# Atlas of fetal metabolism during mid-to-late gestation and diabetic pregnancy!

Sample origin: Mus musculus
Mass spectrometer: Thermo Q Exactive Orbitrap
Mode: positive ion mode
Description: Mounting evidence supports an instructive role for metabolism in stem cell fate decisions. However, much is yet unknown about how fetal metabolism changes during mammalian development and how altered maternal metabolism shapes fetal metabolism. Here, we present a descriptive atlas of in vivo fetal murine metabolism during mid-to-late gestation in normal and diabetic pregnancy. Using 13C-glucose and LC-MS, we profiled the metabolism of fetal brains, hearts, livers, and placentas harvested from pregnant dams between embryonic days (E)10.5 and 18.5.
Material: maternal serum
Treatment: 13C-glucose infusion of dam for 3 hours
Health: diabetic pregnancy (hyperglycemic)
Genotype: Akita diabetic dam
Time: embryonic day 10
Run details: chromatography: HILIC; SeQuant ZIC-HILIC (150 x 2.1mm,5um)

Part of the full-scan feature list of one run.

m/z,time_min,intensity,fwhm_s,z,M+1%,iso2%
304.862,17.73,7.1e3,22,-,-,-
490.820,17.73,7.0e3,25,-,-,-
398.814,17.73,6.1e3,25,-,-,-
212.911,17.73,5.7e3,14,-,-,-
368.818,17.73,5.7e3,15,-,-,-
596.784,17.73,5.6e3,14,-,-,-
282.880,17.73,5.5e3,14,-,-,-
152.070,17.73,5.3e3,319,-,-,-
117.139,17.73,4.7e3,190,-,-,-
434.829,17.73,4.6e3,25,-,-,-
266.865,17.79,7.4e4,33,-,-,-
328.865,17.79,3.5e4,32,-,-,-
156.945,17.79,2.9e4,62,-,-,-
350.847,17.79,2.1e4,32,-,-,-
196.877,17.79,1.7e4,36,-,-,-
412.846,17.79,1.3e4,32,-,-,-
211.956,17.79,1.3e4,94,-,-,-
200.935,17.79,1.0e4,36,-,-,-
500.867,17.79,9.2e3,50,-,-,-
390.864,17.79,7.6e3,25,-,-,-
322.901,17.79,7.3e3,69,-,-,-
152.972,17.79,6.6e3,29,-,-,-
258.851,17.79,6.2e3,32,-,-,-
372.861,17.79,5.7e3,29,-,-,-
144.908,17.79,5.6e3,32,-,-,-
356.855,17.79,5.3e3,36,-,-,-
330.862,17.79,4.6e3,14,-,-,-
371.988,17.79,4.4e3,25,-,-,-
204.086,17.79,4.2e3,22,-,-,-
184.920,17.84,1.6e5,61,-,-,-
212.013,17.84,2.8e4,47,-,-,-
222.917,17.84,2.2e4,50,-,-,-
272.032,17.84,1.9e4,90,-,-,-
218.042,17.84,1.7e4,104,-,-,-
290.883,17.84,1.4e4,50,-,-,-
394.845,17.84,1.2e4,50,-,-,-
186.918,17.84,1.2e4,61,-,-,-
266.906,17.84,9.5e3,54,-,-,-
454.812,17.84,9.3e3,83,-,-,-
278.911,17.84,9.0e3,72,-,-,-
396.873,17.84,8.8e3,64,-,-,-
300.893,17.84,8.6e3,54,-,-,-
212.940,17.84,8.2e3,61,-,-,-
228.006,17.84,7.9e3,101,-,-,-
196.937,17.84,7.6e3,43,-,-,-
558.829,17.84,7.4e3,29,-,-,-
244.924,17.84,7.2e3,61,-,-,-
374.891,17.84,6.2e3,36,-,-,-
218.859,17.84,6.1e3,29,-,-,-
118.120,17.84,5.7e3,68,-,-,-
382.840,17.84,5.6e3,33,-,-,-
151.086,17.84,4.3e3,80,-,-,-
250.891,17.91,4.7e4,57,-,-,-
180.903,17.91,2.4e4,93,-,-,-
312.891,17.91,2.3e4,61,-,-,-
212.131,17.91,1.9e4,32,-,-,-
158.922,17.91,1.8e4,108,-,-,-
234.922,17.91,1.4e4,65,-,-,-
334.873,17.91,1.3e4,57,-,-,-
235.956,17.91,8.9e3,137,-,-,-
145.930,17.91,6.1e3,47,-,-,-
344.882,17.91,5.9e3,47,-,-,-
144.974,17.91,5.7e3,29,-,-,-
210.071,17.91,5.0e3,126,-,-,-
117.091,17.91,4.0e3,50,-,-,-
228.909,17.97,1.1e4,61,-,-,-
212.077,17.97,5.4e3,40,-,-,-
556.802,17.97,3.9e3,18,-,-,-
159.101,17.97,3.9e3,22,-,-,-
289.933,18.03,1.9e4,172,-,-,-
356.888,18.03,1.8e4,115,-,-,-
378.872,18.03,1.7e4,260,-,-,-
312.899,18.03,1.6e4,119,-,-,-
290.909,18.03,1.2e4,57,-,-,-
356.014,18.03,6.7e3,87,-,-,-
312.024,18.03,6.4e3,79,-,-,-
144.946,18.03,5.3e3,36,-,-,-
406.849,18.03,4.9e3,22,-,-,-
268.901,18.03,4.8e3,32,-,-,-
542.855,18.03,4.5e3,25,-,-,-
147.101,18.03,4.3e3,58,-,-,-
418.856,18.03,4.2e3,22,-,-,-
215.102,18.03,4.2e3,25,-,-,-
212.177,18.09,3.3e4,36,-,-,-
142.026,18.09,2.7e4,108,-,-,-
146.980,18.09,6.8e3,197,-,-,-
242.877,18.09,6.0e3,51,-,-,-
460.818,18.09,5.7e3,75,-,-,-
202.885,18.09,5.3e3,54,-,-,-
236.898,18.09,4.4e3,43,-,-,-
168.946,18.15,8.0e4,314,-,-,-
277.198,18.15,8.7e3,197,-,-,-
220.896,18.15,6.7e3,68,-,-,-
182.948,18.15,5.7e3,54,-,-,-
211.067,18.15,4.5e3,69,-,-,-
189.123,18.15,4.4e3,86,-,-,-
544.801,18.21,6.1e3,104,-,-,-
540.829,18.21,5.9e3,112,-,-,-
484.893,18.21,5.4e3,104,-,-,-
538.795,18.21,4.8e3,79,-,-,-
478.829,18.21,4.5e3,72,-,-,-
400.854,18.21,4.3e3,33,-,-,-
358.917,18.21,4.2e3,61,-,-,-
438.838,18.27,2.0e4,256,1,21,-
274.909,18.27,6.7e3,126,-,-,-
144.982,18.33,1.5e4,249,-,-,-
206.943,18.33,1.2e4,294,-,-,-
219.026,18.33,6.9e3,119,-,-,-
196.117,18.33,4.3e3,108,-,-,-
139.075,18.33,4.1e3,22,-,-,-
560.775,18.33,4.1e3,47,-,-,-
164.136,18.33,3.6e3,21,-,-,-
221.073,18.33,3.5e3,43,-,-,-
180.963,18.39,7.8e3,260,-,-,-
239.148,18.39,4.1e3,32,-,-,-
232.117,18.39,4.1e3,36,-,-,-
198.148,18.39,4.1e3,94,-,-,-
198.112,18.39,3.8e3,104,-,-,-
290.917,18.45,1.1e4,126,-,-,-
274.935,18.45,9.4e3,168,-,-,-
111.081,18.45,4.6e3,22,-,-,-
434.865,18.51,1.6e4,245,-,-,-
367.910,18.51,1.2e4,304,-,-,-
212.053,18.51,1.1e4,104,-,-,-
394.873,18.51,6.0e3,213,-,-,-
238.179,18.51,5.5e3,233,-,-,-
416.855,18.51,4.3e3,40,-,-,-
316.896,18.51,4.3e3,72,-,-,-
187.132,18.51,4.1e3,61,-,-,-
212.174,18.57,3.5e4,54,-,-,-
175.118,18.57,1.6e4,215,-,-,-
296.917,18.57,1.3e4,162,-,-,-
148.096,18.57,6.6e3,315,-,-,-
180.101,18.57,4.5e3,105,-,-,-
172.169,18.57,4.4e3,204,-,-,-
440.834,18.57,4.4e3,54,-,-,-
124.039,18.57,4.2e3,86,-,-,-
226.903,18.57,3.9e3,25,-,-,-
193.143,18.57,3.6e3,36,-,-,-
432.236,18.63,4.5e3,108,-,-,-
150.026,18.63,4.3e3,94,-,-,-
468.853,18.69,6.4e3,210,-,-,-
552.834,18.69,6.3e3,273,-,-,-
95.061,18.69,4.9e3,295,-,-,-
268.103,18.69,4.0e3,21,-,-,-
159.101,18.69,4.0e3,36,-,-,-
331.001,18.69,3.8e3,90,-,-,-
362.896,18.74,1.4e4,293,-,-,-
212.121,18.74,1.0e4,39,-,-,-
380.898,18.74,4.5e3,83,-,-,-
212.013,18.81,3.7e4,76,-,-,-
390.876,18.81,1.7e4,211,-,-,-
250.932,18.81,6.8e3,290,-,-,-
313.932,18.81,6.5e3,290,-,-,-
318.899,18.81,6.0e3,129,-,-,-
118.052,18.81,5.8e3,104,-,-,-
242.906,18.81,5.6e3,154,-,-,-
391.910,18.81,4.9e3,86,-,-,-
240.918,18.81,4.2e3,32,-,-,-
300.200,18.81,4.2e3,90,-,-,-
108.081,18.81,4.1e3,61,-,-,-
186.911,18.87,7.1e3,231,-,-,-
186.123,18.87,6.1e3,322,-,-,-
200.164,18.87,4.1e3,65,-,-,-
138.066,18.87,4.0e3,50,-,-,-
164.930,18.93,2.5e4,304,-,-,-
234.917,18.93,2.1e4,190,-,-,-
360.863,18.93,4.1e3,129,-,-,-
328.909,18.99,4.6e3,119,-,-,-
218.935,18.99,4.2e3,25,-,-,-
216.159,18.99,4.0e3,18,-,-,-
228.195,19.04,1.1e4,194,-,-,-
212.115,19.04,9.4e3,58,-,-,-
362.022,19.04,5.0e3,94,-,-,-
332.052,19.04,4.4e3,32,-,-,-
286.200,19.04,3.9e3,36,-,-,-
164.136,19.04,3.3e3,40,-,-,-
212.072,19.11,9.5e3,29,-,-,-
122.081,19.17,3.5e4,367,-,-,-
522.821,19.17,5.6e3,179,-,-,-
206.102,19.17,3.7e3,47,-,-,-
406.886,19.29,1.1e4,293,-,-,-
184.961,19.29,9.0e3,301,-,-,-
144.043,19.29,6.9e3,305,-,-,-
150.120,19.29,3.8e3,22,-,-,-
161.092,19.29,3.7e3,47,-,-,-
284.919,19.41,5.3e3,200,-,-,-
221.979,19.41,4.4e3,79,-,-,-
198.123,19.41,4.2e3,116,-,-,-
177.085,19.41,4.2e3,90,-,-,-
212.131,19.47,2.7e4,21,-,-,-
202.068,19.47,2.1e4,279,-,-,-
118.120,19.47,7.0e3,215,-,-,-
118.072,19.47,5.5e3,69,-,-,-
89.071,19.47,5.2e3,312,-,-,-
141.065,19.47,4.2e3,39,-,-,-
100.039,19.47,4.2e3,47,-,-,-
293.096,19.47,3.4e3,21,-,-,-
142.948,19.53,4.2e4,297,-,-,-
140.971,19.53,3.5e4,301,-,-,-
